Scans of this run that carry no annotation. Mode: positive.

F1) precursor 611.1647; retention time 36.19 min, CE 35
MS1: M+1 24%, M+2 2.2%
mz=287.1419 int=24
mz=435.3822 int=9
mz=449.1343 int=100
mz=473.2133 int=4
mz=593.2069 int=5

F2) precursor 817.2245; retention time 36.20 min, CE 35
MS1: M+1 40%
mz=287.1055 int=100
mz=288.0968 int=9

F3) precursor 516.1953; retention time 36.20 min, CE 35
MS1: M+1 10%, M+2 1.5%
mz=230.9969 int=45
mz=248.9826 int=24
mz=287.0834 int=11
mz=303.0598 int=15
mz=305.0580 int=42
mz=320.9413 int=6
mz=336.9632 int=6
mz=389.0945 int=40
mz=406.8770 int=78
mz=424.7546 int=100

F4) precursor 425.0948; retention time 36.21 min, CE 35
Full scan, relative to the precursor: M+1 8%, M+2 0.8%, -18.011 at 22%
mz=261.1473 int=21
mz=279.2133 int=38
mz=302.6712 int=23
mz=303.3095 int=73
mz=320.1856 int=45
mz=337.2955 int=19
mz=343.1989 int=29
mz=361.2236 int=21
mz=406.0631 int=21
mz=407.2627 int=100

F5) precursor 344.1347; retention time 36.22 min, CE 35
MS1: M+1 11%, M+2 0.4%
mz=146.9615 int=66
mz=164.9593 int=100
mz=179.9975 int=11
mz=181.8911 int=9
mz=308.8980 int=18

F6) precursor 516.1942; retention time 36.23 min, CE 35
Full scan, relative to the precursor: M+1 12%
mz=230.9115 int=35
mz=248.9162 int=15
mz=287.0040 int=6
mz=302.9890 int=15
mz=304.9434 int=45
mz=320.7474 int=10
mz=389.0310 int=35
mz=406.4738 int=17
mz=407.1111 int=68
mz=424.8666 int=100

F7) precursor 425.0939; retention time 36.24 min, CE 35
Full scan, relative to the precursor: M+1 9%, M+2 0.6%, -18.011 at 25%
mz=261.1685 int=19
mz=279.0689 int=19
mz=303.1001 int=87
mz=305.3443 int=21
mz=320.2545 int=28
mz=321.2707 int=12
mz=379.0525 int=26
mz=389.2427 int=14
mz=406.4882 int=32
mz=407.1611 int=100

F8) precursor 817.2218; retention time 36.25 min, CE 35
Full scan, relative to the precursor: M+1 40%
mz=287.0606 int=100
mz=288.0732 int=67
mz=289.0748 int=13

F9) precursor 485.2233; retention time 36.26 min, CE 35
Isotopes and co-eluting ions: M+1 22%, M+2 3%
mz=146.8606 int=25
mz=315.2419 int=48
mz=320.9100 int=43
mz=335.1909 int=56
mz=338.9110 int=38
mz=355.3559 int=28
mz=381.1173 int=14
mz=427.2531 int=37
mz=441.1952 int=56
mz=467.2303 int=100

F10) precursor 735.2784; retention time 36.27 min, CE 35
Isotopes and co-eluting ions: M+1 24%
mz=245.1304 int=8
mz=315.1574 int=14
mz=333.2412 int=32
mz=447.4393 int=6
mz=465.3743 int=21
mz=585.3863 int=4
mz=603.3849 int=11
mz=677.3281 int=14
mz=717.3194 int=100

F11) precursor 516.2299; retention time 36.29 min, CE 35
mz=231.0213 int=46
mz=248.9569 int=30
mz=302.9964 int=15
mz=304.9882 int=48
mz=336.7700 int=13
mz=388.9243 int=36
mz=406.3455 int=15
mz=407.0640 int=78
mz=424.3743 int=26
mz=424.9980 int=100

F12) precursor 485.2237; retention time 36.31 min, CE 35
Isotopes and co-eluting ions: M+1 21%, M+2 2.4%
mz=309.0991 int=12
mz=315.1877 int=75
mz=316.1155 int=13
mz=333.2475 int=19
mz=335.1606 int=46
mz=353.1945 int=10
mz=355.1871 int=10
mz=365.3488 int=12
mz=441.2304 int=18
mz=467.3417 int=100

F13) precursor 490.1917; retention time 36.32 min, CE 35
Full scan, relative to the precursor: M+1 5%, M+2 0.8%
mz=171.1203 int=23
mz=287.1503 int=14
mz=327.2932 int=47
mz=328.2204 int=61
mz=342.2679 int=25
mz=445.4423 int=15
mz=471.4543 int=58
mz=472.3548 int=33
mz=473.6981 int=39
mz=481.3194 int=100

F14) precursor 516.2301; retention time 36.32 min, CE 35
mz=230.8954 int=50
mz=248.9070 int=27
mz=283.1674 int=17
mz=302.9434 int=14
mz=304.9463 int=54
mz=336.9248 int=18
mz=389.1013 int=35
mz=406.7852 int=78
mz=424.3945 int=17
mz=425.0464 int=100

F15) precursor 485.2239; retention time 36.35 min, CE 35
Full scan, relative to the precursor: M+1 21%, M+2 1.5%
mz=136.9185 int=7
mz=275.1779 int=9
mz=315.2822 int=59
mz=333.2365 int=29
mz=335.1936 int=58
mz=405.9853 int=6
mz=441.2480 int=12
mz=455.3232 int=7
mz=461.5408 int=10
mz=467.3308 int=100

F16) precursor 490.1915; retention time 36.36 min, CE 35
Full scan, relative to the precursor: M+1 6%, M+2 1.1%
mz=312.1312 int=24
mz=327.2143 int=38
mz=328.2477 int=100
mz=337.3336 int=20
mz=358.3162 int=70
mz=409.2444 int=24
mz=431.8279 int=24
mz=446.1408 int=30
mz=453.5029 int=27
mz=472.1307 int=79

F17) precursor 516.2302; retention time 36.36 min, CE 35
mz=230.8562 int=36
mz=248.9739 int=20
mz=283.1873 int=21
mz=304.9031 int=54
mz=318.8461 int=14
mz=336.9633 int=29
mz=389.0148 int=36
mz=406.3752 int=14
mz=407.0772 int=63
mz=424.9165 int=100

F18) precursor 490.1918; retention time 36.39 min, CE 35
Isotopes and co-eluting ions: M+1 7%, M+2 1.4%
mz=319.3917 int=41
mz=327.1682 int=65
mz=343.2509 int=43
mz=357.6898 int=39
mz=359.1932 int=45
mz=401.3662 int=55
mz=446.2841 int=75
mz=471.2627 int=55
mz=471.9820 int=55
mz=480.7962 int=100

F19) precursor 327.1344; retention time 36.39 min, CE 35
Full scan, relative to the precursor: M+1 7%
mz=193.1216 int=13
mz=309.1208 int=100

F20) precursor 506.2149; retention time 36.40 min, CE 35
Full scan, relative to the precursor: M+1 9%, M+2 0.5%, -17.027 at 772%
mz=240.1398 int=19
mz=335.3004 int=16
mz=388.8816 int=29
mz=394.2403 int=18
mz=399.3374 int=23
mz=403.4964 int=17
mz=430.5297 int=25
mz=470.1627 int=15
mz=487.9766 int=100
mz=488.5789 int=45

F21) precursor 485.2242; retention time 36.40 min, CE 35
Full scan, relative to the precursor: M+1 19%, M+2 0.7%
mz=315.2727 int=32
mz=316.0345 int=23
mz=333.2946 int=59
mz=335.0593 int=93
mz=336.1452 int=100
mz=353.8100 int=37
mz=440.3825 int=22
mz=441.4993 int=34
mz=467.3303 int=31
mz=468.3864 int=47

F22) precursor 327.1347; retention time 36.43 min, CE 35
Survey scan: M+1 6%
mz=193.0464 int=13
mz=309.1365 int=100

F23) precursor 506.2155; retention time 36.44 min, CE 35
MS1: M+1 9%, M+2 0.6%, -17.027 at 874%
mz=330.1092 int=29
mz=344.7340 int=59
mz=368.2165 int=32
mz=373.3987 int=100
mz=390.3882 int=29
mz=412.2348 int=27
mz=418.2869 int=56
mz=431.4525 int=27
mz=488.2968 int=91
mz=489.5436 int=27

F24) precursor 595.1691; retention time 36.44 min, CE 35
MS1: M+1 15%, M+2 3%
mz=457.1860 int=30
mz=475.1732 int=11
mz=499.2312 int=5
mz=511.2562 int=10
mz=523.2225 int=5
mz=529.2090 int=13
mz=541.2693 int=7
mz=559.1777 int=24
mz=577.1893 int=100

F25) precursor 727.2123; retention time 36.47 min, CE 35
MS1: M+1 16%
mz=271.0629 int=100
mz=403.2294 int=6
mz=415.0421 int=5
mz=433.1643 int=63
mz=478.2331 int=5
mz=565.1733 int=95
mz=577.2387 int=6
mz=595.1297 int=14
mz=709.2650 int=12

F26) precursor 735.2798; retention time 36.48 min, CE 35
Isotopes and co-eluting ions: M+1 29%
mz=245.1307 int=7
mz=315.2936 int=9
mz=333.3401 int=20
mz=465.4370 int=21
mz=585.4089 int=4
mz=603.3594 int=6
mz=677.3727 int=9
mz=717.3316 int=100

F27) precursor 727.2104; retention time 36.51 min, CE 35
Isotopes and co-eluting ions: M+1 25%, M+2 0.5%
mz=271.1269 int=100
mz=403.2899 int=6
mz=433.1542 int=57
mz=564.4880 int=7
mz=565.1348 int=97
mz=577.2685 int=5
mz=595.2015 int=9
mz=709.1758 int=14

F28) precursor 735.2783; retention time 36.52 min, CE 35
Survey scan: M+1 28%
mz=245.1720 int=8
mz=315.3471 int=12
mz=333.3081 int=23
mz=465.3484 int=26
mz=603.3547 int=9
mz=677.3741 int=9
mz=717.3482 int=100

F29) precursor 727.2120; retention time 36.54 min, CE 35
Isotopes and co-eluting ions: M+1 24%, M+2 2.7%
mz=271.1508 int=99
mz=313.1315 int=6
mz=415.2117 int=7
mz=433.1943 int=68
mz=565.1734 int=100
mz=577.2631 int=6
mz=595.0636 int=14
mz=709.2195 int=9

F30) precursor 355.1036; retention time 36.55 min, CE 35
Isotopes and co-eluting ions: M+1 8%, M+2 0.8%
mz=162.9375 int=100
mz=193.0491 int=16
mz=336.1101 int=7
mz=337.2183 int=11

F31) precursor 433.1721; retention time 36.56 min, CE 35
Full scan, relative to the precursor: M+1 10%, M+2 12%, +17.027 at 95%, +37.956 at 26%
mz=139.1379 int=14
mz=271.1396 int=73
mz=349.3308 int=17
mz=373.2961 int=18
mz=389.3079 int=27
mz=397.2365 int=23
mz=403.1277 int=16
mz=405.2193 int=15
mz=414.4888 int=29
mz=415.2313 int=100

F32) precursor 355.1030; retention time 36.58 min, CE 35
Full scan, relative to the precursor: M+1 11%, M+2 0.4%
mz=162.9505 int=100
mz=193.0773 int=14
mz=336.1299 int=4
mz=337.1112 int=10

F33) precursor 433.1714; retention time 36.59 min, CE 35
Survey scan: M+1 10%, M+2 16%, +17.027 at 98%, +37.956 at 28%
mz=139.0836 int=15
mz=171.0085 int=13
mz=271.1603 int=72
mz=319.1631 int=12
mz=373.1110 int=29
mz=383.2982 int=13
mz=388.4351 int=14
mz=389.2205 int=29
mz=405.2967 int=13
mz=415.2446 int=100

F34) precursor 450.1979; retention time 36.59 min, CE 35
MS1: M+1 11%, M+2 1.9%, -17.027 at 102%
mz=194.9597 int=31
mz=225.0888 int=100
mz=258.2180 int=31
mz=260.2285 int=36
mz=270.2806 int=29
mz=318.3891 int=60
mz=325.8711 int=50
mz=333.0182 int=46
mz=409.2349 int=76
mz=441.1543 int=48

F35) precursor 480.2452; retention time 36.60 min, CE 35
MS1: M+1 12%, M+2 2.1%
mz=249.0631 int=7
mz=317.1804 int=50
mz=318.1878 int=100
mz=403.2207 int=6
mz=434.3030 int=4
mz=462.3484 int=4
mz=463.1714 int=4

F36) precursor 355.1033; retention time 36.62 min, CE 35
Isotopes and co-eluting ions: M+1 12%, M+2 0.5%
mz=162.9319 int=100
mz=193.0480 int=11
mz=337.2230 int=8

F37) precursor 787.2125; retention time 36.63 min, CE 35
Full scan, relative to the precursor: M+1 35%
mz=287.1159 int=100

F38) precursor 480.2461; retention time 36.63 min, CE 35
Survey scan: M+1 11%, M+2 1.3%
mz=248.9401 int=14
mz=295.0467 int=10
mz=317.1317 int=33
mz=318.1494 int=100
mz=361.3120 int=7
mz=434.1440 int=15
mz=444.9383 int=6
mz=461.7422 int=13
mz=462.3480 int=16
mz=471.2055 int=10

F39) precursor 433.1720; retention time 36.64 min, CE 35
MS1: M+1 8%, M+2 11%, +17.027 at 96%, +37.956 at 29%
mz=167.1947 int=9
mz=227.1457 int=7
mz=260.0630 int=7
mz=269.2929 int=8
mz=271.1483 int=65
mz=349.2937 int=29
mz=373.2950 int=11
mz=389.3468 int=35
mz=397.2595 int=20
mz=415.2888 int=100

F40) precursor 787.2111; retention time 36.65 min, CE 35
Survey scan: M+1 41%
mz=287.1079 int=100

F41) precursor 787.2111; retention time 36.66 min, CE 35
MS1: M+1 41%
mz=287.0633 int=100
mz=288.0700 int=8

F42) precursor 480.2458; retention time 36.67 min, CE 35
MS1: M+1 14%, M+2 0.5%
mz=248.9460 int=16
mz=317.2416 int=28
mz=318.1874 int=100
mz=399.0097 int=11
mz=403.3238 int=13
mz=434.3219 int=16
mz=435.1494 int=10
mz=462.1258 int=14
mz=463.1201 int=24
mz=471.2168 int=16

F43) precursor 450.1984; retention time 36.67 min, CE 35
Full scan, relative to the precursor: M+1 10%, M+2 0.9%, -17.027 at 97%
mz=170.9595 int=51
mz=242.7747 int=50
mz=244.1569 int=31
mz=270.1389 int=100
mz=287.0464 int=47
mz=288.0661 int=43
mz=373.0969 int=45
mz=391.1338 int=42
mz=406.8887 int=53
mz=433.2803 int=46

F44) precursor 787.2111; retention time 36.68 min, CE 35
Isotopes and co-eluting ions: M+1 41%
mz=287.1240 int=100
mz=288.1165 int=65
mz=289.0743 int=10

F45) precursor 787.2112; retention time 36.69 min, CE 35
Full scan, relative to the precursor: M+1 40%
mz=287.0972 int=100

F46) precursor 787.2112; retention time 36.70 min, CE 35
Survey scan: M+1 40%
mz=287.1046 int=100
mz=288.0988 int=6

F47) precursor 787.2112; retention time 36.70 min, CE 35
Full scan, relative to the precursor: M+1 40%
mz=287.0977 int=100
mz=288.0968 int=69
mz=289.1704 int=9

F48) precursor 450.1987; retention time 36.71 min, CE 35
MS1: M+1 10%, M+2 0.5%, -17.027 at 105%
mz=229.0858 int=70
mz=269.2469 int=55
mz=270.0675 int=76
mz=273.1544 int=33
mz=287.2498 int=47
mz=288.2533 int=100
mz=317.2307 int=66
mz=318.2065 int=51
mz=368.3449 int=62
mz=404.0269 int=31

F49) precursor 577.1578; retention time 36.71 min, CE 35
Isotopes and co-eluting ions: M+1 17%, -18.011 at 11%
mz=409.2353 int=5
mz=439.0883 int=4
mz=457.1481 int=100
mz=481.2889 int=20
mz=499.2062 int=26
mz=511.2231 int=35
mz=523.3237 int=20
mz=529.2058 int=39
mz=541.2815 int=27
mz=559.1819 int=92

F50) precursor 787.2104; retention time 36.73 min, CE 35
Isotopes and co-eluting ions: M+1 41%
mz=287.0695 int=100
mz=288.1160 int=9

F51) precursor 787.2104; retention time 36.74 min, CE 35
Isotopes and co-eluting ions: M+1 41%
mz=287.1615 int=100
mz=288.1129 int=63
mz=289.0749 int=6

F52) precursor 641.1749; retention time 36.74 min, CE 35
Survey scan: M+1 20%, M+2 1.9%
mz=316.9754 int=22
mz=479.0325 int=100
mz=580.1840 int=4
mz=581.4072 int=5
mz=623.6629 int=8

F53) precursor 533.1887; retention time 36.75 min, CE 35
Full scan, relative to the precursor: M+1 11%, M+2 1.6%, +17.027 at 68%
mz=285.2093 int=40
mz=290.0728 int=7
mz=371.1131 int=22
mz=377.2996 int=9
mz=415.3300 int=8
mz=417.3653 int=11
mz=471.2229 int=8
mz=497.4017 int=19
mz=501.4211 int=11
mz=515.2128 int=100

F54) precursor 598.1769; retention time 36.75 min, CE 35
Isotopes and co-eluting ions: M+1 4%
mz=458.1635 int=6
mz=459.1698 int=9
mz=460.2245 int=19
mz=478.1945 int=5
mz=514.3016 int=8
mz=532.2143 int=13
mz=544.3631 int=6
mz=562.2810 int=25
mz=579.1929 int=26
mz=580.2322 int=100

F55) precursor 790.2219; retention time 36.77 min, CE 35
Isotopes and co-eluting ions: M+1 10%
mz=287.1013 int=100
mz=288.0623 int=83
mz=289.0410 int=49
mz=290.1809 int=5

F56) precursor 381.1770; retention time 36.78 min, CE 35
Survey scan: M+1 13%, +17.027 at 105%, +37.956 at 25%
mz=128.9741 int=21
mz=219.1731 int=16
mz=257.1948 int=7
mz=297.2707 int=8
mz=334.9896 int=21
mz=336.7191 int=9
mz=345.3311 int=17
mz=353.2143 int=20
mz=363.2283 int=100
mz=372.1678 int=17

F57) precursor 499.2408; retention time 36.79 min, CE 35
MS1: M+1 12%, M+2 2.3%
mz=229.0196 int=7
mz=335.2838 int=4
mz=345.4203 int=6
mz=349.1156 int=4
mz=379.1371 int=8
mz=455.2492 int=4
mz=463.4071 int=7
mz=481.2960 int=100

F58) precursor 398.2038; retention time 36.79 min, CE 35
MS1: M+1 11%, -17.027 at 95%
mz=155.0705 int=10
mz=281.1168 int=12
mz=304.2048 int=16
mz=317.2952 int=11
mz=335.0367 int=32
mz=363.2135 int=12
mz=366.2952 int=13
mz=370.2765 int=14
mz=380.2164 int=27
mz=381.0295 int=100

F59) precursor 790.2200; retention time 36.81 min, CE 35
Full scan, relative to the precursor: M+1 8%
mz=287.0801 int=100
mz=288.0818 int=79
mz=289.0572 int=48
mz=290.1613 int=6

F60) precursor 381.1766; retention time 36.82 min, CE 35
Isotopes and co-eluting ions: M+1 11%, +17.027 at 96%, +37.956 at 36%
mz=129.0246 int=27
mz=174.0309 int=19
mz=207.2608 int=9
mz=277.3202 int=13
mz=290.8736 int=10
mz=321.1746 int=12
mz=335.3213 int=27
mz=350.1872 int=8
mz=353.1956 int=18
mz=363.1884 int=100

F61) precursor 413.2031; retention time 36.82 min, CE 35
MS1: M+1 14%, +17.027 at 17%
mz=219.2301 int=17
mz=281.0667 int=29
mz=287.0316 int=23
mz=367.1470 int=28
mz=377.2393 int=17
mz=383.3172 int=19
mz=394.4139 int=36
mz=395.2513 int=100
mz=401.8235 int=22
mz=404.3740 int=18

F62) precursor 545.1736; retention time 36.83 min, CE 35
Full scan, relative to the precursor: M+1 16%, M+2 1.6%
mz=335.3203 int=6
mz=336.1912 int=7
mz=379.2386 int=6
mz=397.3122 int=11
mz=509.1978 int=41
mz=526.3107 int=13
mz=527.2543 int=100

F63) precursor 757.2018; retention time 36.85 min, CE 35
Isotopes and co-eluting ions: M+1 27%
mz=287.0703 int=100

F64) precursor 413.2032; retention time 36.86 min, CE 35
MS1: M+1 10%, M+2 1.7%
mz=251.1129 int=6
mz=261.2413 int=5
mz=281.3180 int=11
mz=295.1309 int=9
mz=325.2531 int=11
mz=341.1979 int=5
mz=367.1544 int=9
mz=369.1337 int=7
mz=383.1281 int=5
mz=395.3393 int=100

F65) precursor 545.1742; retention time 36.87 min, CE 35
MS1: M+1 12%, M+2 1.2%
mz=335.2465 int=5
mz=336.2650 int=11
mz=379.3126 int=13
mz=397.1776 int=16
mz=433.2612 int=7
mz=509.1996 int=56
mz=526.6592 int=38
mz=527.2888 int=100

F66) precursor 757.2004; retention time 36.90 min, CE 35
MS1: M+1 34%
mz=287.0761 int=100

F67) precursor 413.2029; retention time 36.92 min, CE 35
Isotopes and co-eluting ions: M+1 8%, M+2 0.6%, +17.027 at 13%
mz=259.1515 int=9
mz=271.0800 int=10
mz=281.2686 int=11
mz=353.3921 int=11
mz=369.2763 int=21
mz=377.2202 int=11
mz=380.0331 int=10
mz=395.2331 int=100
mz=401.7254 int=13
mz=403.7939 int=19

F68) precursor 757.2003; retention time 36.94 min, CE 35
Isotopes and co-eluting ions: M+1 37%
mz=287.0539 int=100

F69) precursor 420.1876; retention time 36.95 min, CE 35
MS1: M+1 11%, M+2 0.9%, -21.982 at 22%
mz=222.9969 int=46
mz=235.1092 int=5
mz=240.8334 int=22
mz=257.2859 int=6
mz=258.9172 int=40
mz=270.7645 int=22
mz=294.9890 int=100
mz=401.2628 int=6
mz=402.7884 int=34

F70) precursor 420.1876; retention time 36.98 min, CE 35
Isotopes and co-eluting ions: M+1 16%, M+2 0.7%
mz=132.9725 int=6
mz=222.9766 int=61
mz=240.8761 int=29
mz=258.1679 int=10
mz=258.9088 int=53
mz=270.9234 int=26
mz=288.1252 int=8
mz=294.9674 int=100
mz=402.3249 int=30
mz=402.9930 int=17

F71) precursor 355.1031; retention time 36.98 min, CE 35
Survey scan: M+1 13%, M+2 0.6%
mz=162.9206 int=100

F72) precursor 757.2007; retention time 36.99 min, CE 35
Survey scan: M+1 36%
mz=287.0653 int=100
mz=288.0785 int=13

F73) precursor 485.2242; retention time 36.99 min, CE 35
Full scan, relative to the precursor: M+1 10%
mz=275.2549 int=10
mz=303.2017 int=6
mz=333.2424 int=45
mz=335.2265 int=100
mz=355.1755 int=37
mz=467.2707 int=59

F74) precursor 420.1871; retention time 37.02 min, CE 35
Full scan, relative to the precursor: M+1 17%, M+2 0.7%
mz=223.0278 int=53
mz=240.8672 int=25
mz=258.2544 int=13
mz=258.9336 int=50
mz=270.8885 int=25
mz=276.9425 int=5
mz=294.3514 int=13
mz=294.9626 int=100
mz=401.9844 int=5
mz=402.7849 int=38

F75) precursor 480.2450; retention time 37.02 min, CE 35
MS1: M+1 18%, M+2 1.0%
mz=317.0927 int=46
mz=318.1012 int=100

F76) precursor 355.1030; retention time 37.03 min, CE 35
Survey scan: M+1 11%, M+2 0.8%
mz=162.9083 int=100
mz=326.3912 int=7
mz=337.3033 int=6

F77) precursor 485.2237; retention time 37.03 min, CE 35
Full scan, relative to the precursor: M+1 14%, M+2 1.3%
mz=275.0991 int=5
mz=285.2844 int=5
mz=303.1866 int=7
mz=333.2059 int=28
mz=335.1959 int=100
mz=355.2939 int=22
mz=467.2412 int=52

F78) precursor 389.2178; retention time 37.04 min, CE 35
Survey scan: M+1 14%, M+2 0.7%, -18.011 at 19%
mz=191.2179 int=32
mz=209.1251 int=12
mz=227.1293 int=100
mz=231.0796 int=5
mz=353.3172 int=7
mz=357.3260 int=10
mz=371.1625 int=26
mz=379.8692 int=5

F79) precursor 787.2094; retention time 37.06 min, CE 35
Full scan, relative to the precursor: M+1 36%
mz=287.0878 int=100

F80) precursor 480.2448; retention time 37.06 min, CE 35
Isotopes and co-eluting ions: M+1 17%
mz=279.1916 int=9
mz=317.0970 int=34
mz=318.2601 int=100
mz=462.3004 int=14

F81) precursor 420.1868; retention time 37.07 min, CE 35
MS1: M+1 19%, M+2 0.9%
mz=175.0957 int=18
mz=223.0693 int=32
mz=240.7519 int=21
mz=258.9473 int=35
mz=270.8735 int=18
mz=289.3046 int=32
mz=294.9212 int=100
mz=296.0197 int=17
mz=377.2022 int=18
mz=403.1716 int=75

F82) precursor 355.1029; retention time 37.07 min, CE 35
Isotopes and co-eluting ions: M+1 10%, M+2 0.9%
mz=145.0248 int=5
mz=163.0168 int=100
mz=193.1247 int=4
mz=337.1524 int=8

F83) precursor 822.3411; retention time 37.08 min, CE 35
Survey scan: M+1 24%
mz=453.4840 int=60
mz=475.1502 int=100
mz=642.0139 int=96
mz=645.7242 int=77
mz=688.4218 int=76
mz=690.1332 int=99
mz=756.3067 int=94
mz=803.5667 int=65

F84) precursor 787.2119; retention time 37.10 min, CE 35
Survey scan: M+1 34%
mz=287.0987 int=100

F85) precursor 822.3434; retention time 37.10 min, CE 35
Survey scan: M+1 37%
mz=419.4836 int=94
mz=420.1776 int=45
mz=463.0068 int=49
mz=479.0632 int=48
mz=569.3701 int=60
mz=615.4184 int=36
mz=676.3489 int=100
mz=690.3755 int=36
mz=708.4047 int=37
mz=804.4863 int=73

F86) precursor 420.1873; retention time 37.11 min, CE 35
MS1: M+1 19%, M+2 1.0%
mz=159.1559 int=27
mz=175.1120 int=30
mz=223.0815 int=18
mz=259.1349 int=37
mz=271.0062 int=22
mz=289.3033 int=59
mz=294.9180 int=83
mz=295.9779 int=28
mz=402.4874 int=25
mz=403.1673 int=100

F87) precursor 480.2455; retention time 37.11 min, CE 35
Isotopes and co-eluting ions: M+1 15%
mz=145.1353 int=11
mz=262.1682 int=4
mz=278.9833 int=7
mz=317.1664 int=13
mz=318.2846 int=100
mz=394.1524 int=5
mz=434.5030 int=13
mz=447.8767 int=7
mz=458.2478 int=7
mz=462.5473 int=7

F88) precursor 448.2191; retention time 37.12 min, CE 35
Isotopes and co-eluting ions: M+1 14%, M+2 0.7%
mz=222.9726 int=42
mz=266.1753 int=20
mz=268.1065 int=22
mz=294.9870 int=78
mz=313.0085 int=20
mz=325.9950 int=46
mz=367.1952 int=29
mz=411.7262 int=25
mz=419.0617 int=23
mz=430.3062 int=100

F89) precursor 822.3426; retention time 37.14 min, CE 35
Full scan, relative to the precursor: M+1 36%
mz=283.0820 int=41
mz=295.1978 int=47
mz=342.1461 int=38
mz=418.2242 int=44
mz=479.3931 int=44
mz=603.3885 int=56
mz=771.0510 int=77
mz=785.3498 int=57
mz=789.3910 int=41
mz=804.4285 int=100

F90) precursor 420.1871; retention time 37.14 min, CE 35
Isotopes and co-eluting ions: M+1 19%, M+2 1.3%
mz=159.0071 int=14
mz=175.0641 int=32
mz=223.0171 int=24
mz=240.9857 int=10
mz=258.9026 int=47
mz=270.9093 int=16
mz=289.2321 int=49
mz=295.0196 int=100
mz=296.2883 int=9
mz=403.3108 int=26

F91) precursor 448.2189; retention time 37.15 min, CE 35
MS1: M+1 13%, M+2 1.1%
mz=178.0920 int=81
mz=223.0654 int=67
mz=240.9935 int=56
mz=258.7419 int=79
mz=295.0874 int=56
mz=317.2972 int=54
mz=385.4189 int=51
mz=390.2852 int=59
mz=420.4337 int=77
mz=430.3676 int=100

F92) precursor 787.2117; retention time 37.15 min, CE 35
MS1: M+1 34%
mz=287.0835 int=100

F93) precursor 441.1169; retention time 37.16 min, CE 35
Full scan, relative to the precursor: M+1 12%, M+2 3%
mz=193.1262 int=8
mz=309.1528 int=100
mz=326.8386 int=6
mz=354.3405 int=5
mz=397.2437 int=5
mz=423.2767 int=22

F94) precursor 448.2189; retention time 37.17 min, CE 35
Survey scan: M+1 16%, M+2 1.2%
mz=223.0373 int=100
mz=245.2433 int=35
mz=258.9772 int=60
mz=325.1336 int=65
mz=326.1646 int=48
mz=345.2275 int=32
mz=385.2589 int=55
mz=406.3485 int=33
mz=429.3596 int=44
mz=430.2767 int=59

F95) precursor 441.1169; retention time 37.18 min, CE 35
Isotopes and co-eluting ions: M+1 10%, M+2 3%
mz=309.1693 int=100
mz=337.1954 int=4
mz=397.1794 int=9
mz=422.7870 int=9
mz=423.4304 int=5

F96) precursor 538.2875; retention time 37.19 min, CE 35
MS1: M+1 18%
mz=208.9842 int=63
mz=320.9388 int=41
mz=340.3486 int=47
mz=362.3384 int=75
mz=377.3817 int=59
mz=416.3248 int=74
mz=444.3560 int=75
mz=449.9045 int=48
mz=492.4537 int=44
mz=494.5526 int=100

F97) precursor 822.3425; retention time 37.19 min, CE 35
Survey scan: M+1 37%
mz=389.4077 int=14
mz=553.0979 int=16
mz=659.8289 int=18
mz=689.3192 int=18
mz=692.3117 int=30
mz=737.3467 int=58
mz=751.8083 int=51
mz=779.4531 int=100
mz=804.2905 int=15
mz=805.1177 int=34

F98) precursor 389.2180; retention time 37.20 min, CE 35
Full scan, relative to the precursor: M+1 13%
mz=191.0175 int=27
mz=209.1792 int=16
mz=227.0946 int=100
mz=245.0671 int=11
mz=353.2039 int=5
mz=357.1270 int=6
mz=371.3040 int=26
mz=372.2902 int=13

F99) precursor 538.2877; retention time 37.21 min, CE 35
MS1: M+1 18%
mz=234.2977 int=26
mz=239.1391 int=26
mz=286.2866 int=42
mz=334.1116 int=23
mz=363.2823 int=28
mz=376.2023 int=23
mz=453.1939 int=26
mz=464.5380 int=37
mz=495.2199 int=47
mz=520.4187 int=100

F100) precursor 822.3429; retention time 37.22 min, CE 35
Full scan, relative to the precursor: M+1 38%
mz=289.2351 int=41
mz=558.5607 int=51
mz=691.3194 int=36
mz=737.4724 int=90
mz=752.2427 int=45
mz=761.6002 int=34
mz=779.3851 int=100
mz=791.4010 int=39
mz=805.3958 int=75
mz=810.8654 int=29

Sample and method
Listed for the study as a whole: Petroselinum crispum, blank sample
MS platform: LTQ-FT (Thermo Fisher Scientific)
This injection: tissue: shoot; treatment: cultivation shelf grown, 15N labeled; cultivar: Paramount; organism: Petroselinum crispum
Title: LC-MS analysis of parsley
Accession: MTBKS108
